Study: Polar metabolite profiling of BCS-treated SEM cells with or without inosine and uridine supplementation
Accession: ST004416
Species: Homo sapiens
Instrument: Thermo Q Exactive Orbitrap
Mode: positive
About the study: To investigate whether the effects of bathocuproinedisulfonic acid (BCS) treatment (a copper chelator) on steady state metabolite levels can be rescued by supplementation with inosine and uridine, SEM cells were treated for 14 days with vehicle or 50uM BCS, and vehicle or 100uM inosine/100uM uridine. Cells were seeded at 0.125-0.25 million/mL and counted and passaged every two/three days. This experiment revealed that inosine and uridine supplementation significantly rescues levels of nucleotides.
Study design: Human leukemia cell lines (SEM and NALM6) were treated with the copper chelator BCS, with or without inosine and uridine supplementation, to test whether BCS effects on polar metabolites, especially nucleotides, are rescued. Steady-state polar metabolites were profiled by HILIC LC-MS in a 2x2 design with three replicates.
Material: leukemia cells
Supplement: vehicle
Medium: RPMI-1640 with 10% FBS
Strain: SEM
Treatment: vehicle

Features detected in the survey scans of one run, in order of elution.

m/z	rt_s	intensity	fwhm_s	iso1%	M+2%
720.551	120	6.1e5	29	-	-
939.595	120	5.8e5	11	-	-
625.896	120	5.8e5	23	-	-
824.649	120	5.2e5	9	-	-
880.585	120	5.1e5	14	-	-
692.556	122	7.2e5	24	-	-
778.570	122	7.1e5	30	-	-
731.604	122	6.2e5	11	-	-
502.041	122	6.1e5	21	-	-
84.507	122	6.1e5	23	-	-
878.605	122	5.9e5	18	-	-
438.971	122	5.4e5	11	-	-
87.398	122	5.0e5	20	-	-
661.423	123	8.2e5	17	-	-
828.515	123	8.2e5	18	-	-
343.187	123	7.9e5	16	-	-
896.573	123	7.9e5	15	-	-
865.557	123	7.3e5	18	-	-
78.174	123	7.3e5	18	-	-
614.445	123	6.9e5	17	-	-
800.523	123	6.7e5	15	-	-
538.519	123	6.6e5	26	-	-
698.956	123	6.3e5	20	-	-
751.544	123	6.3e5	38	-	-
424.290	123	5.7e5	16	-	-
772.490	123	5.6e5	15	-	-
678.505	123	5.4e5	9	-	-
771.568	123	5.1e5	16	-	-
676.943	123	5.1e5	18	-	-
797.586	123	5.0e5	15	-	-
115.075	123	5.0e5	25	-	-
81.505	123	4.8e5	15	-	-
543.005	124	8.1e5	28	-	-
125.000	124	7.1e5	31	-	-
601.372	124	6.3e5	20	-	-
699.471	124	6.1e5	13	-	-
689.557	124	5.0e5	10	-	-
821.622	124	5.0e5	25	-	-
412.745	125	6.6e5	15	-	-
758.484	125	5.6e5	15	-	-
77.157	125	4.7e5	11	-	-
849.014	127	7.7e5	14	-	-
601.038	127	6.3e5	15	-	-
272.222	127	6.0e5	14	-	-
586.697	129	7.9e5	30	-	-
315.122	129	7.3e5	15	-	-
445.288	129	5.9e5	21	-	-
378.236	129	5.6e5	9	-	-
72.265	129	5.5e5	15	-	-
513.989	129	5.4e5	9	-	-
519.320	129	5.1e5	14	-	-
367.268	129	4.5e5	10	-	-
81.825	129	3.6e5	8	-	-
294.227	130	4.4e5	6	-	-
531.325	131	8.3e5	17	-	-
72.041	131	6.4e5	15	-	-
254.211	131	5.9e5	11	-	-
163.148	131	5.6e5	13	-	-
357.737	131	5.4e5	14	-	-
74.711	131	5.2e5	14	-	-
233.175	131	3.9e5	9	-	-
225.196	132	6.6e5	15	-	-
460.203	132	5.5e5	43	-	-
76.933	132	5.4e5	15	-	-
499.313	132	4.0e5	8	-	-
335.222	133	7.5e5	15	-	-
184.170	133	6.6e5	11	-	-
585.860	133	5.6e5	8	-	-
227.164	133	5.5e5	9	-	-
333.206	134	7.6e5	9	-	-
255.185	134	7.1e5	13	-	-
239.128	134	6.5e5	14	-	-
166.159	134	5.7e5	9	-	-
371.326	134	5.5e5	8	-	-
192.138	134	4.9e5	20	-	-
181.159	134	4.7e5	17	-	-
209.154	134	4.6e5	38	-	-
589.051	135	5.9e5	15	-	-
194.154	135	4.5e5	5	-	-
348.722	135	4.2e5	13	-	-
229.199	137	7.8e5	47	-	-
205.086	137	5.5e5	53	-	-
193.159	137	4.5e5	45	-	-
281.195	137	4.1e5	7	-	-
211.096	138	8.3e5	10	-	-
243.099	138	7.3e5	8	-	-
411.222	138	7.3e5	9	-	-
402.233	138	7.2e5	6	-	-
219.057	138	6.8e5	9	-	-
201.160	138	6.3e5	10	-	-
152.143	138	6.2e5	6	-	-
170.154	138	6.2e5	7	-	-
118.065	138	5.2e5	30	-	-
228.159	138	4.7e5	13	-	-
455.248	138	4.3e5	8	-	-
211.169	138	4.0e5	40	-	-
354.336	138	3.5e5	52	-	-
632.743	138	3.3e5	15	-	-
327.201	139	6.9e5	7	-	-
123.080	139	4.6e5	30	-	-
285.094	139	4.3e5	84	-	-
239.139	139	4.2e5	41	-	-
225.148	139	3.6e5	15	-	-
453.041	139	3.6e5	6	-	-
647.909	139	3.6e5	10	-	-
771.606	139	3.4e5	31	-	-
793.556	139	3.1e5	47	-	-
814.557	140	3.4e5	8	-	-
762.526	140	3.0e5	15	-	-
193.144	141	8.4e5	15	-	-
384.222	141	7.3e5	12	-	-
367.196	141	5.2e5	12	-	-
183.102	141	3.5e5	32	-	-
840.642	141	3.5e5	23	-	-
895.570	141	3.4e5	13	-	-
730.573	141	2.9e5	52	-	-
605.550	141	2.9e5	26	-	-
358.207	142	6.1e5	12	-	-
202.144	143	4.3e5	14	-	-
609.399	143	4.0e5	14	-	-
776.552	143	3.3e5	28	-	-
119.085	143	3.1e5	56	-	-
556.369	143	3.0e5	18	-	-
840.571	143	3.0e5	12	-	-
206.075	145	5.9e5	13	-	-
156.138	145	4.2e5	18	-	-
169.086	145	3.8e5	18	-	-
180.102	145	3.7e5	14	-	-
244.154	145	2.9e5	13	-	-
155.107	145	2.8e5	28	-	-
801.619	145	2.3e5	7	-	-
172.133	146	5.0e5	43	-	-
192.059	146	4.2e5	10	-	-
135.102	146	4.0e5	16	-	-
330.336	146	4.0e5	41	-	-
426.014	146	3.4e5	7	-	-
640.586	146	2.8e5	21	-	-
717.561	146	2.5e5	22	-	-
866.037	147	4.1e5	8	-	-
612.555	147	3.9e5	43	-	-
872.993	147	3.6e5	26	-	-
754.534	147	3.3e5	22	-	-
625.395	147	3.2e5	9	-	-
463.969	147	3.1e5	12	-	-
442.069	147	2.9e5	6	-	-
812.542	147	2.9e5	10	-	-
323.170	147	2.9e5	12	-	-
342.191	148	4.0e5	21	-	-
238.082	148	3.7e5	6	-	-
711.969	148	3.0e5	20	-	-
793.590	148	2.9e5	40	-	-
797.586	148	2.8e5	6	-	-
638.571	148	2.8e5	47	-	-
167.107	148	2.8e5	7	-	-
721.591	148	2.1e5	8	-	-
448.987	149	4.7e5	17	-	-
314.181	149	4.7e5	22	-	-
196.097	149	4.3e5	14	-	-
442.005	149	3.1e5	5	-	-
190.050	149	2.9e5	40	-	-
771.569	149	2.9e5	53	-	-
735.962	149	2.6e5	18	-	-
186.113	149	2.3e5	8	-	-
81.505	149	2.1e5	5	-	-
282.279	150	2.8e5	30	-	-
541.334	150	2.7e5	20	-	-
299.161	150	2.7e5	10	-	-
815.694	150	2.1e5	8	-	-
151.087	152	5.8e5	12	-	-
838.556	152	2.9e5	14	-	-
869.513	152	2.8e5	9	-	-
525.375	152	2.2e5	20	-	-
194.081	153	4.8e5	15	-	-
133.086	153	4.4e5	29	-	-
444.379	153	4.3e5	47	-	-
212.149	153	3.9e5	15	-	-
390.733	153	3.5e5	18	-	-
487.801	153	3.4e5	18	-	-
572.021	153	3.0e5	16	-	-
370.279	153	2.6e5	18	-	-
270.103	154	4.7e5	50	-	-
401.262	154	3.8e5	21	-	-
784.488	154	3.7e5	10	-	-
177.112	154	3.6e5	15	-	-
912.536	154	3.3e5	22	-	-
586.362	154	2.5e5	15	-	-
346.706	155	4.0e5	13	-	-
423.274	155	3.0e5	16	-	-
731.605	155	2.8e5	47	-	-
171.121	156	3.5e5	15	-	-
158.154	156	3.2e5	35	-	-
225.196	156	3.0e5	25	-	-
393.159	156	2.7e5	16	-	-
153.091	157	4.1e5	27	-	-
609.388	157	3.3e5	18	-	-
128.107	157	3.2e5	44	-	-
589.052	157	3.1e5	7	-	-
474.292	157	3.1e5	14	-	-
355.721	157	2.8e5	10	-	-
548.504	157	2.8e5	8	-	-
